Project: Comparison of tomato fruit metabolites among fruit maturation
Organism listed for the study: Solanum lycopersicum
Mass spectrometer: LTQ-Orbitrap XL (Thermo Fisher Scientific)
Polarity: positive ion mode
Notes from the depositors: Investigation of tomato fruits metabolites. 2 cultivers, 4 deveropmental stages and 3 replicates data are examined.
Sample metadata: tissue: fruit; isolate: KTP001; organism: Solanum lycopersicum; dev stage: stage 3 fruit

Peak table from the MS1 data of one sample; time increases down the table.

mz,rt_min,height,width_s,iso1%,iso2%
235.176,78.86,7.9e4,12,-,-
714.507,78.95,4.9e4,38,45,-
939.602,79.09,4.1e4,20,-,-
593.514,79.12,1.1e5,22,45,-
313.274,79.12,6.3e4,22,21,-
337.274,79.12,5.3e4,28,19,-
755.567,79.12,4.8e4,20,41,-
575.503,79.12,3.9e4,20,39,-
235.177,79.39,1.0e5,12,-,-
235.185,79.39,9.0e4,22,-,-
759.541,79.39,5.1e4,18,60,-
799.533,79.39,4.7e4,20,57,-
199.204,79.39,4.6e4,48,-,-
327.094,79.39,4.1e4,18,-,-
777.551,79.39,3.8e4,18,-,-
327.106,79.42,3.8e4,12,-,-
810.573,79.52,4.7e4,18,38,-
199.206,79.59,3.9e4,15,-,-
199.200,79.81,4.4e4,14,-,-
327.100,79.84,3.5e4,17,-,-
366.373,79.87,1.6e5,21,22,-
235.185,80.04,6.9e4,16,17,-
235.175,80.04,6.3e4,16,-,-
199.203,80.36,4.4e4,25,-,-
599.482,80.73,3.7e4,7,-,-
784.557,80.75,3.8e4,20,49,-
776.232,80.81,9.5e4,14,51,44
429.373,80.86,9.5e4,17,29,-
740.543,80.86,6.6e4,20,26,-
740.499,80.86,5.3e4,8,22,-
762.504,80.86,5.2e4,35,59,-
740.554,80.86,3.4e4,14,35,-
235.175,80.89,6.6e4,44,-,-
235.185,80.89,6.6e4,19,-,-
327.080,80.99,4.1e4,25,-,-
960.662,81.01,1.4e5,18,48,19
619.530,81.01,4.8e4,20,-,-
736.489,81.09,4.0e4,28,50,-
199.204,81.14,4.7e4,56,-,-
235.176,81.22,6.1e4,31,-,-
444.405,81.31,4.7e4,18,39,-
534.937,81.59,3.9e4,14,-,-
540.612,81.62,5.4e4,18,-,-
235.176,81.66,7.0e4,27,-,-
235.169,81.66,3.6e4,8,-,-
235.170,81.66,3.6e4,24,-,-
786.573,81.76,5.4e4,16,43,-
327.068,81.76,3.8e4,23,-,-
617.514,82.05,1.2e5,16,40,11
591.498,82.09,1.0e5,18,39,-
235.185,82.09,5.1e4,22,-,-
235.175,82.09,5.0e4,45,-,-
801.549,82.09,4.0e4,16,-,-
910.646,82.12,4.7e4,20,47,-
702.507,82.35,6.5e4,46,-,-
102.091,82.38,2.9e5,8,-,-
936.662,82.61,4.5e4,20,55,-
540.947,82.65,3.6e4,14,-,-
199.201,82.78,4.8e4,101,-,-
235.172,82.78,3.8e4,16,-,-
728.522,82.97,3.5e4,89,-,-
104.107,83.07,1.1e5,59,-,-
786.573,83.17,1.6e5,18,47,10
235.175,83.17,6.1e4,14,-,-
235.185,83.30,8.1e4,24,-,-
199.200,83.43,3.9e4,26,-,-
327.084,83.43,3.9e4,12,-,-
416.365,83.63,4.0e4,20,25,-
962.678,83.79,1.1e5,20,54,17
235.176,84.19,5.6e4,33,-,-
850.251,84.22,1.0e5,14,58,42
777.549,84.58,4.3e4,18,42,-
235.171,84.58,3.9e4,12,-,-
593.514,84.58,3.7e4,20,51,-
235.175,84.71,9.4e4,14,-,-
378.044,84.71,3.4e4,53,-,-
199.193,84.85,3.6e4,26,-,-
798.609,84.91,6.4e4,18,63,15
816.656,84.98,7.3e4,24,61,16
818.914,85.30,4.0e4,69,-,-
235.172,85.34,4.2e4,16,-,-
235.175,85.40,7.0e4,37,-,-
235.186,85.40,6.8e4,20,23,-
816.656,85.53,8.4e4,22,-,-
235.184,85.57,1.3e5,33,-,-
235.176,85.57,9.7e4,26,-,-
817.660,85.63,4.8e4,18,-,-
429.373,85.67,1.8e5,18,41,13
199.191,85.70,3.8e4,16,-,-
798.609,85.80,7.5e4,18,48,-
199.188,85.83,4.2e4,22,-,-
235.176,85.93,7.3e4,16,-,-
199.190,86.09,4.3e4,12,-,-
235.192,86.09,3.9e4,10,-,-
327.092,86.09,3.6e4,18,-,-
235.175,86.42,8.3e4,20,-,-
235.186,86.42,7.5e4,20,-,-
309.004,86.58,1.2e5,2196,-,-
235.172,86.58,5.1e4,8,-,-
199.183,86.58,4.1e4,30,-,-
578.352,86.58,3.4e4,8,-,-
834.540,86.85,1.1e5,33,48,11
924.270,86.91,8.4e4,12,77,59
235.185,86.91,6.8e4,14,-,-
311.001,86.98,1.1e5,2196,-,-
311.995,87.01,2.7e5,2196,-,-
199.181,87.04,3.7e4,30,-,-
235.174,87.21,7.9e4,12,-,-
235.185,87.21,7.5e4,22,-,-
774.609,87.30,7.8e4,16,47,-
235.176,87.30,5.4e4,12,-,-
818.914,87.66,5.2e4,361,-,-
235.175,87.76,7.3e4,18,-,-
199.177,87.83,5.0e4,20,-,-
327.090,87.83,3.6e4,14,-,-
350.326,87.83,3.5e4,827,-,-
235.191,87.86,4.4e4,12,-,-
610.184,87.92,2.5e5,14,40,25
1124.681,87.96,1.3e5,748,-,-
800.625,87.96,4.5e4,14,53,-
634.540,87.99,1.0e5,14,42,-
199.180,88.02,4.2e4,12,-,-
235.185,88.15,8.4e4,22,-,-
235.175,88.22,7.9e4,41,-,-
562.540,88.32,4.0e4,30,-,-
694.496,88.42,7.1e4,16,40,-
199.180,88.42,4.4e4,10,-,-
897.627,88.45,1.9e5,14,52,22
1038.485,88.45,1.3e5,14,60,99
708.511,88.45,9.5e4,16,51,-
750.522,88.45,8.8e4,14,55,15
685.436,88.45,4.4e4,14,44,-
764.538,88.48,1.0e5,14,56,14
235.176,88.52,7.2e4,16,-,-
811.418,88.58,1.1e5,422,11,-
235.170,88.78,3.9e4,39,-,-
790.589,88.94,4.1e4,738,-,-
541.450,88.98,6.5e4,817,-,-
482.405,89.01,2.3e5,1054,-,-
556.442,89.01,1.1e5,817,-,-
571.461,89.01,8.2e4,977,-,-
629.503,89.01,6.9e4,817,-,-
424.363,89.01,6.3e4,943,-,-
717.555,89.01,5.1e4,817,-,-
235.185,89.04,9.6e4,31,21,-
235.175,89.04,9.2e4,51,-,-
483.408,89.11,6.9e4,868,-,-
600.468,89.14,1.0e5,817,-,-
998.289,89.14,6.2e4,12,83,74
363.310,89.14,4.6e4,784,-,-
103.956,89.14,4.2e4,120,-,-
453.398,89.14,4.1e4,689,-,-
620.582,89.14,3.8e4,35,41,-
394.353,89.17,6.9e4,860,-,-
439.382,89.21,4.5e4,811,-,-
199.169,89.24,4.2e4,14,-,-
518.514,89.37,3.4e4,33,-,-
235.186,89.53,1.1e5,43,8,-
235.176,89.53,8.4e4,22,-,-
199.173,89.53,3.4e4,6,-,-
613.275,89.57,3.7e4,448,-,-
844.687,89.60,9.9e4,26,56,19
658.510,89.70,2.5e5,817,36,-
570.457,89.73,2.7e5,987,-,-
526.431,89.73,2.5e5,992,-,-
102.091,89.73,2.2e5,253,-,-
628.499,89.73,2.1e5,985,-,-
540.447,89.73,2.0e5,1095,-,-
672.526,89.73,1.7e5,910,37,-
716.552,89.73,1.2e5,817,-,-
746.562,89.73,1.1e5,815,-,-
615.487,89.73,9.6e4,833,-,-
585.476,89.73,7.0e4,817,-,-
497.424,89.73,5.9e4,858,-,-
732.547,89.73,4.1e4,424,-,-
601.471,89.80,3.5e4,880,-,-
576.556,89.83,3.9e4,37,37,-
702.536,89.86,1.7e5,817,-,-
644.494,89.90,8.6e4,819,-,-
537.535,89.99,5.4e4,27,40,-
421.352,90.09,3.8e4,1029,-,-
610.540,90.16,3.5e4,14,-,-
235.175,90.35,8.1e4,21,-,-
235.189,90.35,5.8e4,29,16,-
844.687,90.35,5.0e4,25,56,13
810.916,90.45,2.2e5,526,-,-
376.046,90.51,4.3e4,66,-,-
235.167,90.54,3.5e4,10,-,-
836.555,90.61,9.8e4,37,51,-
235.176,90.64,1.2e5,12,-,-
235.184,90.64,1.2e5,37,-,-
235.176,90.64,1.2e5,18,-,-
377.326,90.74,8.0e4,815,-,-
199.164,90.74,4.4e4,24,-,-
347.316,90.77,3.8e4,583,-,-
199.167,91.00,3.7e4,16,-,-
532.530,91.00,3.6e4,35,-,-
235.187,91.10,5.2e4,24,-,-
235.175,91.13,1.4e5,8,-,-
199.165,91.17,4.3e4,31,-,-
